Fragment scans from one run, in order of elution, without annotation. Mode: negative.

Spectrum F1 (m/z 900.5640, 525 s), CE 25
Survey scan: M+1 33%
[100.062,3] [152.995,4] [255.027,10] [255.233,19] [283.264,10] [284.268,7] [303.233,59] [304.237,9] [391.226,3] [452.279,6] [595.325,4] [596.330,6] [738.509,38] [900.567,100]

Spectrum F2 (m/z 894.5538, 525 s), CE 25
[87.008,15] [112.985,100] [255.233,42] [283.243,32] [301.216,5] [327.232,75] [391.225,5] [400.194,5] [448.997,5] [452.281,9] [762.507,65] [804.519,13] [834.532,5] [894.558,78]

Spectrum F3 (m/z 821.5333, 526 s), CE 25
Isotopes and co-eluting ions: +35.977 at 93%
[152.995,16] [187.081,5] [283.269,44] [301.222,16] [303.233,12] [304.237,8] [327.232,59] [419.259,8] [420.260,7] [478.731,6] [480.044,5] [511.303,8] [790.660,6] [821.542,100]

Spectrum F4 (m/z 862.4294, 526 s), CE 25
[78.958,49] [152.995,87] [223.001,35] [241.013,88] [255.234,73] [281.249,86] [301.231,65] [303.234,36] [327.234,67] [419.254,34] [518.199,95] [579.766,38] [802.390,100] [844.422,50]

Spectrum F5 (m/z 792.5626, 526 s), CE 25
[168.042,4] [224.069,3] [255.233,5] [259.243,7] [279.233,2] [281.249,44] [303.233,100] [329.248,10] [506.325,8] [792.554,29]

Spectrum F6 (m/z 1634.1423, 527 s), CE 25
[226.660,6] [255.233,24] [281.249,18] [282.252,7] [303.233,100] [304.236,26] [766.540,31] [767.544,33] [792.555,35] [793.559,33] [870.550,6] [871.556,8] [885.554,6] [886.547,8]

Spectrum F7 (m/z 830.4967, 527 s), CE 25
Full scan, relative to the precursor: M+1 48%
[255.233,76] [256.236,11] [257.239,8] [283.243,37] [303.234,17] [304.235,30] [305.239,33] [306.241,10] [327.233,99] [452.277,19] [762.507,100] [768.537,7] [769.545,6] [770.553,42]

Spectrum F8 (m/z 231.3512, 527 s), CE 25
[99.925,48] [100.933,11] [111.861,5] [115.920,56] [116.927,24] [143.951,29] [144.923,37] [175.941,47] [186.933,26] [187.941,100] [218.923,9]

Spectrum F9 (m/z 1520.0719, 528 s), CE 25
[140.011,6] [196.038,5] [229.196,5] [255.233,71] [256.236,16] [283.243,37] [284.247,12] [327.233,100] [328.236,34] [434.268,3] [452.279,18] [453.283,5] [762.508,83] [763.512,84]

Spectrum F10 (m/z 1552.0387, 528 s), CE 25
[140.011,7] [255.233,34] [281.249,38] [282.252,10] [283.243,40] [284.246,11] [327.233,100] [328.237,33] [452.278,9] [478.294,8] [762.508,35] [763.512,36] [788.524,40] [789.528,39]

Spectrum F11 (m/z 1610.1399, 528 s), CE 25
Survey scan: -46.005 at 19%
[255.233,38] [256.236,10] [279.233,100] [280.236,25] [281.248,31] [282.251,8] [303.233,86] [304.236,23] [329.249,9] [480.310,7] [742.541,76] [743.544,68] [792.556,76] [793.559,82]

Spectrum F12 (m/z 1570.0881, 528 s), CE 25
[140.011,7] [255.233,22] [281.249,49] [282.252,13] [283.243,37] [284.247,13] [301.235,8] [327.233,100] [328.236,33] [478.294,13] [762.508,22] [763.513,24] [788.524,56] [789.527,61]

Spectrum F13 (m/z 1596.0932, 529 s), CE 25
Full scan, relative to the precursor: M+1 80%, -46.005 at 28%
[78.958,3] [87.614,4] [140.012,5] [255.233,4] [281.249,61] [283.243,30] [301.225,8] [327.233,86] [328.240,4] [460.283,4] [478.295,13] [762.498,5] [788.524,100] [789.523,4]

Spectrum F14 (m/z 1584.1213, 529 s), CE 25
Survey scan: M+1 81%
[82.503,3] [85.170,4] [168.042,2] [255.233,50] [259.243,3] [279.233,76] [301.206,3] [303.233,75] [462.299,3] [480.309,12] [742.540,93] [766.540,100] [802.561,5] [826.560,5]

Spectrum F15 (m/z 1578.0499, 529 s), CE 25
[140.011,6] [196.038,3] [229.196,6] [281.249,77] [282.252,19] [283.243,38] [284.246,12] [301.224,9] [327.233,100] [328.236,31] [478.294,16] [479.298,5] [788.525,77] [789.527,75]

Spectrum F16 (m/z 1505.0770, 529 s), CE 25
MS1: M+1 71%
[83.057,3] [152.995,4] [255.233,22] [281.249,62] [391.226,3] [483.275,2] [747.519,100]

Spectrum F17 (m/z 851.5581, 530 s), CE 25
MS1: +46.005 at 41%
[168.042,5] [229.194,5] [255.233,43] [256.236,24] [283.243,20] [284.245,13] [301.207,5] [303.231,4] [327.233,55] [328.237,44] [480.309,9] [481.314,11] [790.539,4] [791.544,100]

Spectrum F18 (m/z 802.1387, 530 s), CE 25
[168.042,2] [255.233,33] [279.233,100] [480.310,7] [742.540,71]

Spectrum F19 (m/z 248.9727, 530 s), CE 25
[110.941,1] [154.136,1] [248.973,100]

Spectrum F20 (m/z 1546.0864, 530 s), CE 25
[78.958,3] [140.011,7] [196.037,5] [229.196,6] [281.249,75] [282.252,20] [283.243,37] [284.246,12] [327.233,100] [328.236,35] [478.294,18] [479.298,7] [788.524,77] [789.527,82]

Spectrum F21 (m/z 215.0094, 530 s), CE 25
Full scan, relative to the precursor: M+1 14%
[214.960,1] [215.009,100] [215.048,1] [215.058,1] [215.128,1]

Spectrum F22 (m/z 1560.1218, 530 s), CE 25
[82.504,4] [255.233,28] [279.233,88] [480.310,6] [742.539,100] [802.561,5]

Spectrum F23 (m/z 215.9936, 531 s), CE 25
[144.008,2] [215.993,100]

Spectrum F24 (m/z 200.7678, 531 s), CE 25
[139.112,100] [142.061,92] [151.887,83]

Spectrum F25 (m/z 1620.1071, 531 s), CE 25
[78.958,4] [95.728,4] [129.701,3] [152.996,3] [197.220,3] [241.011,16] [279.233,12] [283.265,16] [284.269,4] [297.037,5] [419.255,8] [581.311,8] [861.550,100] [862.553,96]

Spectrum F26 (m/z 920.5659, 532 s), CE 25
[112.984,12] [162.020,14] [163.003,25] [228.894,12] [261.239,14] [281.249,28] [283.242,16] [301.202,23] [301.241,27] [327.234,61] [788.524,55] [920.569,100]

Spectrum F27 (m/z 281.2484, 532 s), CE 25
[110.934,3] [154.125,2] [281.248,100]

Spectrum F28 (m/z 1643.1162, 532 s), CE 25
[78.958,2] [98.394,2] [152.995,2] [223.002,2] [228.976,2] [241.012,10] [283.264,10] [301.235,2] [303.233,12] [419.257,8] [581.309,6] [885.550,100]

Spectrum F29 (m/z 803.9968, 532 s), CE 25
[168.042,3] [224.070,2] [255.233,32] [256.236,22] [279.233,100] [280.236,75] [281.239,6] [480.310,4] [481.313,5] [742.541,3] [743.543,65] [744.547,20]

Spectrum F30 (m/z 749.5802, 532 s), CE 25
[78.958,4] [152.995,5] [168.043,11] [255.233,14] [256.236,14] [257.239,5] [281.248,37] [282.252,38] [283.255,18] [303.233,3] [689.560,100]

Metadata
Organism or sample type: Mus musculus
Instrument: Thermo Q Exactive Plus Orbitrap
Genotype: wild type
Method: negative mode, reversed phase C18
Material: liver
Treatment: 24 h fasting, no NAC
Run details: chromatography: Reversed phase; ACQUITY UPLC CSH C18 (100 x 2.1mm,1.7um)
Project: Lipidomics study on the effect of LBP protein on hepatic lipid composition in mice
